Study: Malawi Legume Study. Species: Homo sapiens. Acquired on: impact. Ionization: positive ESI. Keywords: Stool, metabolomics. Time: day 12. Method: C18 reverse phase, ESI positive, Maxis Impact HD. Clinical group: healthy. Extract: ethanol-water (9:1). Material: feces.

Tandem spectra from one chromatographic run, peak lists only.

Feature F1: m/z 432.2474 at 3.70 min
  96.0693 [8]
  117.9838 [9]
  149.0580 [9]
  168.1401 [8]
  193.8731 [13]
  204.1075 [9]
  240.1041 [24]
  249.0396 [8]
  254.1620 [8]
  286.1116 [10]
  293.2105 [9]
  296.3688 [9]
  304.1220 [20]
  312.9453 [11]
  313.2509 [9]
  346.9163 [8]
  357.9276 [10]
  359.2614 [10]
  363.3771 [8]
  369.1983 [10]
  375.2315 [10]
  392.7106 [13]
  409.1962 [8]
  414.2278 [20]
  416.2462 [9]
  429.9225 [9]
  430.3154 [11]
  432.2421 [100]

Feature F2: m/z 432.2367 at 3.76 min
  133.1028 [56]
  173.1254 [54]
  177.1407 [50]
  183.1237 [52]
  191.0391 [54]
  209.1335 [56]
  211.1348 [58]
  212.1320 [69]
  238.0471 [71]
  258.0921 [52]
  280.8992 [65]
  282.9962 [52]
  288.9844 [63]
  295.2207 [50]
  300.0234 [50]
  304.1217 [85]
  307.1339 [62]
  316.0611 [63]
  317.7850 [60]
  360.0020 [65]
  363.7939 [62]
  368.2267 [75]
  378.1196 [58]
  387.2374 [54]
  390.4570 [65]
  398.2368 [52]
  407.9318 [65]
  414.2176 [100]

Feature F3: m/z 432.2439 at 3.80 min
  121.1039 [7]
  159.0317 [6]
  178.1337 [10]
  240.1031 [7]
  244.1025 [7]
  246.9661 [7]
  258.1160 [12]
  263.1418 [7]
  266.9251 [6]
  267.0551 [6]
  268.1066 [6]
  293.2121 [9]
  300.1861 [6]
  304.1970 [6]
  305.1331 [7]
  310.1852 [6]
  311.2202 [6]
  348.0647 [6]
  380.0006 [6]
  380.0907 [6]
  386.9378 [7]
  401.7989 [6]
  411.0441 [7]
  411.5070 [12]
  414.2314 [21]
  430.2274 [7]
  430.2636 [6]
  432.2419 [100]

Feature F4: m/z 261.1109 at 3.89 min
  97.9923 [6]
  102.0251 [6]
  111.0847 [9]
  147.0021 [7]
  162.9229 [6]
  176.0043 [5]
  185.1365 [5]
  197.0158 [5]
  207.0358 [11]
  210.1141 [10]
  212.8861 [7]
  213.0348 [7]
  231.9773 [5]
  235.9366 [8]
  236.9509 [7]
  237.0287 [8]
  239.0833 [10]
  241.1358 [6]
  247.1688 [6]
  248.9886 [12]
  256.9746 [8]
  261.1139 [100]

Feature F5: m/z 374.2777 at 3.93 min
  105.0701 [3]
  117.0705 [3]
  119.0863 [5]
  131.0892 [4]
  133.0990 [3]
  145.1016 [4]
  147.1176 [6]
  159.1176 [6]
  161.1329 [3]
  169.1024 [3]
  171.1152 [4]
  183.1186 [3]
  185.1343 [4]
  193.1227 [3]
  207.1398 [4]
  211.1486 [4]
  213.1661 [9]
  227.1420 [3]
  241.1968 [4]
  245.1551 [5]
  247.1711 [4]
  313.2182 [3]
  337.2542 [5]
  338.2593 [3]
  355.2643 [100]
  356.2682 [32]
  357.2765 [4]
  374.2803 [6]

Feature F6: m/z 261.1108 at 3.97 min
  84.0073 [6]
  136.9202 [8]
  139.9935 [6]
  147.0047 [9]
  152.9505 [9]
  174.9457 [6]
  194.9479 [7]
  232.1232 [7]
  242.9513 [5]
  244.1300 [6]
  254.9477 [6]
  257.0067 [8]
  261.1108 [100]

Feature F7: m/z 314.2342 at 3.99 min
  85.0282 [29]
  111.0839 [10]
  135.1179 [9]
  144.1007 [6]
  149.0614 [90]
  150.0602 [21]
  157.0535 [11]
  157.0932 [7]
  181.0867 [6]
  182.1578 [12]
  183.0863 [11]
  190.9872 [9]
  197.0169 [9]
  201.0089 [7]
  207.0982 [10]
  209.9094 [7]
  232.9928 [9]
  244.9969 [7]
  255.1203 [9]
  255.1518 [8]
  258.0836 [10]
  263.0972 [10]
  290.0051 [10]
  293.1336 [7]
  295.0024 [17]
  295.2261 [10]
  297.2169 [8]
  314.2305 [100]

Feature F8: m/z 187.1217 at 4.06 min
  75.0256 [11]
  97.9927 [6]
  126.0532 [6]
  128.9312 [8]
  144.9948 [7]
  145.1025 [7]
  154.0741 [12]
  159.0094 [6]
  162.9987 [13]
  165.0746 [9]
  166.0468 [11]
  172.9724 [10]
  178.0036 [6]
  180.0191 [8]
  181.1246 [5]
  183.0179 [13]
  187.1217 [100]

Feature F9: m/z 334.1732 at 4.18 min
  149.0666 [73]
  149.1314 [78]
  168.8641 [61]
  171.1214 [46]
  180.1345 [66]
  186.0647 [76]
  187.0097 [59]
  206.1337 [54]
  206.9328 [63]
  209.1254 [44]
  217.0099 [73]
  219.1056 [73]
  219.9840 [39]
  222.0685 [44]
  224.9387 [51]
  237.1581 [51]
  246.2215 [68]
  255.1633 [90]
  264.1831 [73]
  274.1588 [80]
  276.8102 [100]
  281.0338 [73]
  283.1165 [85]
  296.2017 [49]
  302.1256 [68]
  304.9095 [54]
  308.9028 [44]

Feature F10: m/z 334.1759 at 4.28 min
  80.0602 [30]
  131.0329 [31]
  136.0477 [40]
  151.0987 [34]
  154.0753 [54]
  165.0493 [31]
  205.1018 [43]
  219.0207 [36]
  228.0322 [31]
  234.9759 [39]
  243.9551 [45]
  245.1307 [31]
  246.1634 [49]
  248.9784 [30]
  249.0958 [39]
  250.9433 [33]
  254.1450 [42]
  255.1640 [100]
  256.1669 [42]
  276.1227 [48]
  294.1774 [42]
  294.8911 [30]
  306.9081 [31]
  307.1564 [54]
  313.0536 [36]
  325.1704 [73]
  325.2493 [33]
  332.6566 [40]

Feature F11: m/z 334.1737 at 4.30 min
  89.0447 [20]
  131.0035 [17]
  133.0465 [17]
  156.0998 [21]
  161.1372 [37]
  163.0322 [19]
  173.1323 [17]
  187.1476 [17]
  192.0364 [23]
  201.1270 [23]
  210.0506 [19]
  212.8796 [17]
  221.0908 [24]
  228.1328 [20]
  229.1907 [19]
  246.1619 [100]
  255.1600 [53]
  264.1716 [26]
  282.2148 [17]
  282.9878 [18]
  284.9444 [17]
  285.1098 [22]
  295.7108 [20]
  297.1364 [21]
  299.2104 [23]
  304.8636 [26]
  325.1697 [19]
  331.2302 [19]

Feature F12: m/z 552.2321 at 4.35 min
  267.1071 [3]
  287.1342 [4]
  303.1378 [4]
  339.9154 [4]
  358.9129 [3]
  375.2039 [4]
  377.2199 [4]
  395.2237 [18]
  395.3376 [5]
  396.2282 [7]
  413.2371 [22]
  414.2439 [4]
  431.2547 [9]
  432.2444 [6]
  433.9579 [4]
  449.2590 [7]
  449.6697 [3]
  452.1318 [4]
  486.4415 [3]
  493.1933 [17]
  511.2103 [22]
  512.2116 [10]
  513.1985 [4]
  529.2181 [100]
  530.2189 [27]
  531.2253 [7]
  532.2145 [4]
  549.2458 [4]

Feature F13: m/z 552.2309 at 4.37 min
  163.1497 [6]
  172.9386 [4]
  175.1500 [4]
  269.1141 [7]
  281.0738 [3]
  305.1363 [3]
  339.1796 [3]
  395.1857 [4]
  395.2245 [15]
  396.2307 [4]
  413.2396 [32]
  414.2420 [9]
  415.2393 [3]
  431.2418 [10]
  433.2519 [4]
  434.1503 [3]
  493.1429 [4]
  493.1926 [17]
  502.3280 [4]
  511.1981 [20]
  512.2133 [10]
  513.2142 [7]
  521.1192 [5]
  529.2180 [100]
  530.2118 [30]
  531.2267 [6]
  532.2173 [6]
  552.2302 [5]

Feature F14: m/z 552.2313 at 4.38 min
  135.1178 [7]
  163.1481 [3]
  190.9543 [3]
  269.1105 [6]
  333.3714 [3]
  335.0502 [3]
  349.0611 [5]
  353.0612 [5]
  395.2265 [14]
  396.2312 [6]
  398.2668 [4]
  413.2346 [20]
  414.2372 [8]
  431.2512 [13]
  432.2294 [3]
  432.2538 [5]
  467.1808 [4]
  475.3294 [4]
  493.1944 [15]
  494.1971 [7]
  511.2033 [25]
  512.2101 [6]
  512.6225 [3]
  513.2142 [6]
  529.2150 [100]
  530.2176 [28]
  531.2141 [10]
  549.2206 [3]

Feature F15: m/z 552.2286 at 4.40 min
  135.1158 [6]
  154.9328 [4]
  175.1501 [6]
  190.9541 [5]
  249.1037 [5]
  264.0993 [5]
  323.1545 [5]
  347.0616 [5]
  395.2274 [14]
  413.2350 [45]
  414.2426 [18]
  431.2492 [21]
  432.2440 [5]
  432.2689 [7]
  433.2557 [6]
  449.2570 [9]
  484.0169 [5]
  493.1914 [28]
  493.6570 [5]
  494.2025 [11]
  501.1959 [5]
  511.2049 [48]
  512.2039 [19]
  521.9888 [5]
  529.1179 [5]
  529.2141 [100]
  530.2178 [36]
  531.2116 [16]

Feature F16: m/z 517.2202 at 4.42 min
  123.0427 [8]
  140.0656 [8]
  142.9382 [100]
  143.9397 [12]
  157.0999 [8]
  162.1072 [7]
  169.0127 [11]
  174.0518 [7]
  251.1707 [8]
  266.0267 [8]
  274.1198 [10]
  295.3091 [8]
  311.2460 [8]
  335.1006 [13]
  344.0248 [12]
  356.1761 [9]
  357.2877 [8]
  361.0058 [8]
  429.1287 [8]
  435.2473 [8]
  437.4774 [8]
  441.0547 [8]
  453.3655 [9]
  455.5507 [17]
  457.3132 [8]
  497.3064 [8]
  514.2479 [9]
  517.2180 [50]

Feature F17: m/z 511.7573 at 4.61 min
  85.0285 [3]
  107.0849 [3]
  119.0868 [3]
  161.1352 [3]
  175.1495 [3]
  177.0088 [3]
  185.0103 [4]
  189.0092 [4]
  198.0316 [3]
  203.1832 [4]
  219.0197 [7]
  237.0291 [4]
  261.0258 [4]
  279.0392 [14]
  280.0612 [5]
  293.0211 [6]
  335.0342 [11]
  425.0990 [7]
  481.0851 [14]
  482.0919 [5]
  491.2475 [8]
  491.7514 [4]
  499.0974 [3]
  500.2478 [100]
  500.7491 [63]
  501.2490 [19]
  501.7568 [6]
  511.7566 [10]

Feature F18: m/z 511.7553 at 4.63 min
  109.1030 [3]
  133.1016 [4]
  161.1348 [5]
  163.1507 [3]
  170.9995 [5]
  175.1485 [4]
  185.0108 [4]
  189.0098 [8]
  189.1687 [4]
  201.0116 [5]
  203.1831 [4]
  207.0304 [4]
  208.9981 [3]
  215.1832 [3]
  218.1969 [4]
  261.0280 [3]
  279.0388 [9]
  280.0580 [9]
  425.0960 [6]
  481.0919 [15]
  482.0906 [4]
  491.2477 [13]
  500.2496 [100]
  500.7506 [71]
  501.2500 [18]
  501.7552 [8]
  502.2433 [8]
  511.7589 [6]

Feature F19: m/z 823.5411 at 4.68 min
  151.1113 [7]
  204.2537 [7]
  249.1846 [7]
  269.0280 [7]
  339.2782 [9]
  357.2815 [53]
  395.2280 [37]
  396.2198 [13]
  412.8783 [11]
  413.2380 [55]
  414.2375 [23]
  431.1157 [7]
  431.2493 [99]
  431.7655 [8]
  432.2724 [21]
  449.2581 [67]
  450.2675 [20]
  461.2250 [8]
  467.2216 [8]
  467.2699 [100]
  468.2708 [42]
  538.1150 [8]
  656.3438 [9]
  696.1114 [8]
  778.0606 [15]
  787.5133 [10]
  803.4506 [7]
  823.5444 [44]

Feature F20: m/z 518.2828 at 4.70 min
  206.2060 [8]
  214.9818 [7]
  217.0759 [10]
  321.1751 [7]
  337.1725 [7]
  342.1101 [9]
  395.2248 [22]
  397.2319 [7]
  401.3541 [7]
  413.2310 [41]
  414.2350 [10]
  416.1859 [8]
  431.2468 [59]
  432.2445 [15]
  443.4678 [8]
  449.2616 [29]
  450.2674 [9]
  463.2923 [9]
  467.2728 [100]
  468.0831 [12]
  468.2780 [18]
  481.2816 [14]
  485.2824 [8]
  495.2590 [28]
  496.2599 [17]
  496.7184 [8]
  497.1769 [7]
  508.7371 [8]

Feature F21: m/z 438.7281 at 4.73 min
  91.0520 [8]
  155.9468 [11]
  177.0098 [8]
  185.0098 [9]
  201.1299 [9]
  217.2102 [8]
  232.9950 [8]
  247.1137 [9]
  279.0381 [30]
  295.0140 [15]
  295.2362 [8]
  307.0695 [9]
  335.0274 [30]
  337.0281 [19]
  337.0648 [9]
  362.1575 [8]
  365.7165 [12]
  381.4323 [10]
  391.0593 [10]
  398.2054 [11]
  404.8684 [8]
  409.3755 [13]
  414.0076 [15]
  418.9804 [11]
  419.2104 [9]
  427.2219 [100]
  427.7173 [41]
  428.2365 [29]

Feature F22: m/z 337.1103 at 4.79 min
  82.0273 [51]
  91.0561 [62]
  99.9834 [76]
  126.0279 [58]
  154.0784 [47]
  175.0276 [40]
  213.0060 [73]
  214.9180 [51]
  217.0808 [62]
  218.8584 [60]
  236.0955 [58]
  238.8717 [51]
  246.8834 [60]
  252.9197 [80]
  260.9999 [47]
  269.9328 [58]
  274.9861 [51]
  276.1292 [44]
  279.0824 [42]
  288.8946 [100]
  302.1059 [60]
  305.3060 [56]
  312.1295 [42]
  312.9161 [44]
  316.0289 [56]
  319.1473 [60]
  325.1495 [58]
  335.2228 [76]

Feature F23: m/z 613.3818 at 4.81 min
  123.1195 [9]
  127.1118 [13]
  141.0181 [18]
  159.0263 [12]
  189.1653 [8]
  195.9589 [10]
  255.2191 [9]
  257.2506 [7]
  279.2530 [7]
  311.2783 [7]
  356.3516 [7]
  365.3192 [26]
  366.3296 [11]
  367.3434 [7]
  383.3318 [100]
  384.3268 [16]
  395.2282 [10]
  401.3407 [12]
  402.3376 [12]
  413.2390 [7]
  493.1921 [9]
  559.3714 [18]
  560.3696 [9]
  577.3707 [10]
  578.3732 [14]
  578.4182 [7]
  579.1912 [8]
  611.8588 [8]

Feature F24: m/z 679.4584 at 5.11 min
  120.0811 [3]
  157.0668 [3]
  244.9135 [3]
  281.1292 [2]
  321.1473 [3]
  330.8297 [2]
  344.1373 [3]
  396.2062 [3]
  405.1251 [2]
  453.9489 [3]
  491.5519 [4]
  498.8050 [3]
  503.5695 [3]
  506.9808 [5]
  508.7104 [3]
  537.1910 [3]
  544.3276 [4]
  550.3651 [5]
  558.4432 [2]
  579.9673 [3]
  583.0040 [3]
  592.5981 [3]
  602.4852 [3]
  609.0094 [3]
  617.4858 [3]
  640.2043 [4]
  651.9143 [3]
  679.4643 [100]

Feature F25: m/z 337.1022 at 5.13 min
  110.9758 [3]
  114.9163 [3]
  156.9363 [2]
  177.0209 [2]
  185.1418 [2]
  213.0540 [2]
  223.0992 [4]
  224.9344 [2]
  239.9364 [3]
  247.1234 [2]
  259.0921 [3]
  277.0887 [4]
  290.9988 [3]
  301.9990 [2]
  304.9178 [2]
  311.1161 [2]
  311.1577 [3]
  313.2799 [4]
  317.1463 [3]
  328.1357 [4]
  331.2106 [7]
  337.1053 [100]

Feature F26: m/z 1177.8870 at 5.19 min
  195.1389 [2]
  215.1817 [2]
  339.2725 [3]
  357.2804 [100]
  358.2849 [26]
  359.2889 [4]
  375.2913 [8]
  785.5935 [28]
  786.5980 [13]
  787.5928 [4]

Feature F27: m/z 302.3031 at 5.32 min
  116.0623 [38]
  135.1035 [52]
  145.0402 [60]
  151.9807 [41]
  177.1304 [30]
  205.0038 [30]
  225.0434 [38]
  232.9892 [38]
  244.9498 [30]
  256.2242 [27]
  261.9201 [38]
  262.9070 [25]
  264.1428 [44]
  264.9014 [25]
  264.9582 [25]
  273.3200 [43]
  277.0779 [36]
  281.0388 [41]
  283.1115 [27]
  284.3001 [100]
  284.8133 [29]
  285.2963 [36]
  290.1172 [35]
  300.2929 [71]

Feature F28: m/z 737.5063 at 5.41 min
  120.0804 [1]
  201.0362 [1]
  284.8904 [1]
  305.0072 [1]
  321.2373 [1]
  331.8888 [2]
  340.2822 [1]
  369.2139 [1]
  383.2660 [1]
  400.1458 [2]
  447.3115 [2]
  469.0754 [1]
  505.3409 [1]
  516.7930 [1]
  560.5690 [1]
  594.6017 [1]
  600.4791 [2]
  621.2278 [1]
  631.5880 [2]
  632.2169 [2]
  643.6240 [1]
  646.6401 [1]
  653.9753 [2]
  689.4901 [1]
  705.7744 [1]
  718.1387 [1]
  734.5378 [1]
  737.5049 [100]

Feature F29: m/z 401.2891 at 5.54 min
  107.9671 [8]
  124.0840 [7]
  132.9619 [7]
  139.0104 [7]
  163.0541 [8]
  169.0116 [7]
  197.1092 [7]
  239.1266 [8]
  243.9423 [7]
  293.1632 [7]
  299.1346 [8]
  307.9821 [10]
  313.1785 [11]
  338.7470 [7]
  349.8833 [9]
  357.8788 [8]
  358.2352 [10]
  366.3066 [9]
  368.0060 [8]
  370.0265 [9]
  370.2084 [8]
  379.1426 [7]
  379.1884 [7]
  383.3235 [9]
  383.8117 [11]
  393.1493 [10]
  399.3026 [8]
  401.2918 [100]

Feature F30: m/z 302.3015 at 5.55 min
  83.0864 [6]
  88.0369 [4]
  96.0919 [3]
  96.9144 [3]
  109.0877 [4]
  118.9702 [3]
  134.9226 [3]
  135.0148 [3]
  151.1505 [5]
  170.1931 [3]
  191.1774 [3]
  206.9246 [3]
  211.2062 [7]
  212.2543 [5]
  252.2679 [12]
  253.2734 [7]
  260.1571 [3]
  264.2714 [8]
  265.2560 [3]
  266.2894 [6]
  276.0799 [3]
  282.2801 [100]
  283.2828 [26]
  284.2820 [9]
  285.3079 [3]
  286.1895 [3]
  292.9172 [3]
  300.2931 [4]

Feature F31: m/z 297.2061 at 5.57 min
  81.0672 [28]
  85.0292 [27]
  87.0949 [16]
  97.0995 [21]
  120.0742 [19]
  124.1240 [15]
  133.0984 [19]
  162.0526 [15]
  162.1059 [18]
  171.0879 [22]
  171.1164 [19]
  173.1329 [36]
  182.0129 [15]
  205.1061 [26]
  233.0728 [18]
  239.2313 [16]
  250.9390 [37]
  251.1711 [22]
  252.2411 [15]
  252.2773 [71]
  264.2881 [19]
  265.2554 [15]
  268.9902 [18]
  279.2336 [60]
  282.2807 [100]
  282.7530 [16]
  284.1753 [18]
  295.1861 [39]

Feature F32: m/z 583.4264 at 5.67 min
  111.1197 [4]
  162.0567 [7]
  169.0552 [5]
  201.1125 [5]
  208.0593 [5]
  277.0871 [5]
  293.1801 [21]
  311.1920 [51]
  312.1979 [14]
  329.2018 [58]
  330.1985 [20]
  337.1053 [5]
  347.2125 [57]
  348.2133 [10]
  362.1784 [4]
  390.9243 [4]
  416.0073 [4]
  419.0422 [4]
  419.1842 [5]
  429.2563 [4]
  469.9301 [6]
  504.8384 [5]
  554.0162 [4]
  559.0333 [5]
  564.1432 [4]
  565.5151 [5]
  581.5039 [4]
  583.4266 [100]

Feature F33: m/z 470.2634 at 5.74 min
  80.9495 [17]
  85.0289 [8]
  110.0733 [9]
  166.0189 [9]
  201.0679 [8]
  279.0307 [8]
  284.0190 [12]
  295.0031 [9]
  299.1374 [8]
  305.9348 [8]
  332.0153 [9]
  333.1360 [8]
  334.1566 [14]
  349.1717 [12]
  363.1835 [8]
  380.9849 [9]
  387.1221 [8]
  400.9806 [14]
  402.1861 [8]
  427.2768 [9]
  435.0369 [9]
  440.5355 [9]
  441.7375 [7]
  450.0355 [8]
  454.2311 [12]
  455.2325 [15]
  468.0246 [8]
  470.2619 [100]

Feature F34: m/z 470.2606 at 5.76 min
  84.0431 [6]
  85.0210 [10]
  100.0780 [8]
  134.0988 [8]
  156.0755 [8]
  165.0103 [6]
  175.9872 [6]
  205.9713 [8]
  252.0038 [6]
  277.0688 [9]
  301.1610 [8]
  305.2425 [9]
  307.8799 [6]
  335.0758 [6]
  347.2058 [6]
  349.1648 [10]
  349.3294 [10]
  359.1818 [7]
  377.1967 [7]
  384.2921 [8]
  424.2672 [7]
  427.0471 [7]
  429.3112 [7]
  446.0727 [10]
  450.3320 [8]
  454.2256 [22]
  468.3012 [9]
  470.2611 [100]

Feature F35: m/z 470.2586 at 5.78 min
  110.0660 [11]
  130.0847 [7]
  131.0866 [8]
  155.0165 [8]
  197.0144 [8]
  239.1235 [8]
  242.0303 [8]
  253.1582 [7]
  254.8712 [7]
  279.1483 [12]
  303.1898 [14]
  305.9324 [9]
  313.0221 [7]
  317.1685 [7]
  334.0770 [10]
  334.1719 [9]
  349.1671 [12]
  350.1746 [7]
  357.6985 [9]
  398.1635 [8]
  422.2818 [7]
  429.2114 [11]
  444.5145 [7]
  455.2374 [9]
  468.0723 [10]
  468.2125 [9]
  468.3105 [14]
  470.2621 [100]

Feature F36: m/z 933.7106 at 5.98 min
  225.0862 [3]
  243.0951 [4]
  261.1055 [8]
  319.1993 [6]
  337.2079 [44]
  338.2084 [7]
  339.2173 [2]
  343.2259 [7]
  355.2170 [81]
  356.2208 [18]
  357.2254 [6]
  359.2187 [2]
  373.2298 [10]
  635.3379 [2]
  635.4605 [100]
  636.4574 [39]
  637.4647 [17]
  638.4640 [4]

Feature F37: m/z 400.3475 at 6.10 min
  85.0284 [63]
  91.0548 [5]
  119.0829 [9]
  144.1011 [11]
  144.9920 [6]
  149.0583 [4]
  154.9420 [5]
  183.1819 [7]
  210.9681 [5]
  272.9609 [4]
  275.1599 [16]
  281.2493 [7]
  283.2604 [9]
  293.1644 [5]
  295.3080 [5]
  296.2986 [7]
  301.1352 [6]
  339.2473 [5]
  341.2659 [27]
  343.2773 [7]
  357.2328 [6]
  367.0111 [4]
  374.2439 [5]
  389.1864 [7]
  398.2247 [5]
  398.3245 [53]
  398.7086 [6]
  400.3508 [100]

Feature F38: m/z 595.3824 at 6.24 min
  82.9450 [3]
  123.1169 [4]
  131.0882 [4]
  155.0164 [4]
  192.0985 [2]
  199.0956 [3]
  226.1094 [3]
  239.0137 [2]
  259.1194 [3]
  268.9789 [3]
  283.0259 [3]
  313.1097 [4]
  313.1608 [10]
  320.9926 [4]
  339.2887 [3]
  351.6609 [4]
  355.2172 [3]
  382.9356 [3]
  469.3186 [3]
  496.3436 [3]
  509.2673 [6]
  510.2290 [4]
  552.1888 [4]
  556.0338 [3]
  562.1104 [3]
  593.3480 [3]
  593.8007 [3]
  595.3872 [100]

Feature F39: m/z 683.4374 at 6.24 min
  141.0522 [1]
  169.0839 [1]
  201.8935 [1]
  259.1124 [1]
  266.8865 [2]
  271.1518 [1]
  303.1794 [2]
  313.1630 [1]
  314.9069 [1]
  324.1349 [1]
  362.2176 [1]
  401.0224 [1]
  419.2382 [2]
  435.1926 [2]
  448.2675 [1]
  451.1831 [1]
  460.5351 [2]
  478.1345 [1]
  500.6678 [1]
  571.6619 [2]
  597.3530 [2]
  598.3502 [2]
  618.2262 [1]
  627.1009 [1]
  643.1052 [1]
  649.6627 [1]
  665.9757 [2]
  683.4385 [100]

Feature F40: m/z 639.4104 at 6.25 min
  154.9344 [3]
  155.0723 [3]
  156.0744 [3]
  168.1090 [3]
  188.0675 [3]
  229.1081 [3]
  242.1786 [3]
  242.2852 [4]
  283.2782 [3]
  300.0253 [2]
  303.1471 [2]
  303.1804 [4]
  304.2550 [3]
  314.2455 [2]
  331.0757 [3]
  337.1121 [4]
  338.1171 [3]
  366.9913 [4]
  375.1293 [3]
  410.1963 [2]
  451.9114 [2]
  459.2558 [2]
  520.0179 [2]
  553.2515 [3]
  553.3024 [9]
  554.3110 [3]
  609.1638 [3]
  639.4093 [100]

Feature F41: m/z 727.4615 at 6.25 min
  113.9642 [3]
  156.0773 [2]
  173.0880 [3]
  174.9821 [2]
  243.1181 [3]
  249.1384 [2]
  254.1514 [2]
  301.1607 [2]
  309.0585 [2]
  335.0997 [2]
  360.0412 [2]
  374.1139 [2]
  381.2387 [2]
  418.2759 [2]
  418.7725 [3]
  435.2156 [2]
  457.0861 [3]
  482.7390 [2]
  490.1904 [2]
  495.4887 [2]
  518.1949 [3]
  562.9671 [3]
  587.0129 [2]
  642.3732 [4]
  643.3498 [3]
  725.2536 [2]
  725.7434 [2]
  727.4602 [100]

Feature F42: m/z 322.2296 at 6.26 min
  75.0486 [2]
  84.0143 [4]
  85.1016 [8]
  112.0288 [36]
  112.9866 [2]
  114.0236 [4]
  121.0342 [18]
  127.1561 [4]
  131.0020 [10]
  149.0118 [15]
  153.0059 [3]
  167.0251 [7]
  209.0170 [2]
  211.2070 [3]
  217.0904 [7]
  217.1304 [43]
  218.1259 [3]
  222.0828 [3]
  223.0501 [30]
  233.1846 [3]
  285.1744 [7]
  285.2440 [4]
  286.1763 [3]
  303.1869 [33]
  304.1852 [4]
  317.9962 [3]
  320.1544 [3]
  322.2289 [100]

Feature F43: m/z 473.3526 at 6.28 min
  112.0288 [19]
  114.0254 [2]
  121.0319 [6]
  149.0140 [4]
  193.7741 [2]
  217.1299 [14]
  218.1315 [2]
  223.0485 [6]
  263.8736 [2]
  303.1844 [9]
  304.1919 [3]
  321.1953 [3]
  322.1714 [4]
  322.2303 [100]
  322.7299 [34]
  323.2317 [7]
  323.7280 [2]
  342.7444 [3]
  359.2080 [3]
  360.1954 [2]
  377.2223 [4]
  427.1708 [2]
  473.3548 [3]

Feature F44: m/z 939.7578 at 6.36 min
  321.2138 [7]
  339.2233 [34]
  340.2266 [7]
  345.2406 [5]
  357.2334 [44]
  358.2350 [7]
  375.2448 [21]
  376.2448 [4]
  639.4905 [100]
  640.4919 [35]
  641.4862 [9]
  642.4788 [3]

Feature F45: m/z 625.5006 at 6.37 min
  223.0510 [3]
  245.9417 [3]
  267.9432 [2]
  285.9612 [2]
  303.1848 [4]
  321.2409 [4]
  322.2292 [13]
  322.7339 [9]
  323.2576 [47]
  324.2588 [14]
  325.2378 [100]
  326.2411 [13]
  331.9559 [3]
  351.9635 [2]
  359.2138 [2]
  393.9755 [3]
  413.9745 [3]
  472.3658 [4]
  473.3631 [3]
  473.8676 [4]
  474.3579 [2]
  475.9928 [2]
  477.9881 [6]
  540.0095 [6]
  558.0211 [3]
  621.9372 [4]
  622.0319 [84]
  623.0352 [23]

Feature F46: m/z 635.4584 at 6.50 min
  182.0456 [4]
  205.0956 [4]
  219.1085 [4]
  243.0933 [5]
  261.0922 [4]
  264.1128 [5]
  264.2793 [5]
  283.2491 [4]
  287.1367 [6]
  308.2618 [4]
  321.2420 [8]
  337.1083 [39]
  337.2030 [21]
  338.1041 [4]
  343.2168 [6]
  349.7109 [6]
  355.2184 [79]
  356.1483 [6]
  356.2235 [22]
  373.2293 [95]
  374.2433 [13]
  467.1763 [4]
  565.9802 [5]
  581.8489 [5]
  603.6355 [5]
  613.3671 [4]
  633.4301 [6]
  635.4594 [100]

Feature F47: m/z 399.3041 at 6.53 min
  85.0291 [100]
  87.0352 [8]
  117.0289 [13]
  140.0684 [8]
  144.1019 [8]
  163.0820 [11]
  164.0661 [10]
  185.0577 [8]
  199.0220 [7]
  223.0262 [8]
  235.1435 [10]
  238.1096 [8]
  277.2178 [8]
  297.2173 [10]
  304.8738 [9]
  311.1064 [8]
  314.1460 [13]
  340.2247 [9]
  345.9948 [11]
  348.2451 [8]
  354.2242 [9]
  355.2204 [22]
  357.2498 [8]
  373.1831 [8]
  378.0067 [8]
  385.6952 [8]
  397.2398 [9]
  397.4440 [10]

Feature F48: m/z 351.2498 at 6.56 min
  108.0779 [5]
  136.9345 [5]
  160.9048 [8]
  161.0926 [8]
  179.1532 [5]
  184.0783 [12]
  186.9941 [5]
  200.0241 [7]
  232.9157 [5]
  293.1297 [7]
  313.0612 [7]
  317.9358 [5]
  317.9771 [8]
  322.6784 [7]
  325.1654 [9]
  330.8724 [5]
  331.3035 [9]
  333.3202 [7]
  339.0007 [5]
  340.7348 [7]
  349.0847 [5]
  351.2536 [100]

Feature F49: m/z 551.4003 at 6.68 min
  81.0714 [5]
  83.0894 [5]
  120.9652 [4]
  130.9962 [4]
  135.1206 [5]
  140.0559 [4]
  149.0141 [11]
  177.1185 [4]
  179.0367 [4]
  184.0775 [5]
  197.1184 [10]
  264.2406 [6]
  299.1461 [5]
  319.1228 [5]
  319.1930 [6]
  320.2057 [8]
  321.6729 [7]
  337.2015 [12]
  363.1672 [5]
  369.8903 [8]
  370.3466 [4]
  373.7651 [6]
  374.1666 [5]
  374.2630 [100]
  374.7614 [51]
  514.3862 [5]
  548.3704 [6]
  549.4211 [5]

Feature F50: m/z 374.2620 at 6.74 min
  81.0700 [7]
  85.0276 [4]
  95.0874 [3]
  99.0510 [3]
  107.0865 [5]
  109.0999 [9]
  123.1172 [5]
  125.1073 [3]
  131.0041 [10]
  133.1040 [3]
  136.1201 [3]
  137.1299 [3]
  147.1150 [5]
  149.0130 [7]
  149.1317 [3]
  167.0124 [5]
  169.1097 [4]
  206.1286 [10]
  243.1237 [3]
  243.1466 [3]
  263.2403 [8]
  264.2429 [5]
  296.1730 [3]
  319.1971 [6]
  337.2079 [33]
  338.2076 [11]
  355.2155 [11]
  374.2611 [100]

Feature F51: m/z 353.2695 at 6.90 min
  112.0270 [6]
  112.1205 [5]
  135.1082 [6]
  153.9522 [3]
  165.1318 [3]
  184.0767 [10]
  194.1966 [7]
  233.0871 [4]
  241.0094 [3]
  282.0479 [7]
  285.1804 [9]
  298.1765 [4]
  303.1853 [4]
  308.2879 [6]
  310.0963 [4]
  312.9603 [3]
  313.0497 [4]
  313.2988 [6]
  321.3035 [5]
  331.2724 [7]
  331.3116 [16]
  337.2753 [5]
  349.9380 [3]
  351.2845 [5]
  353.2710 [100]
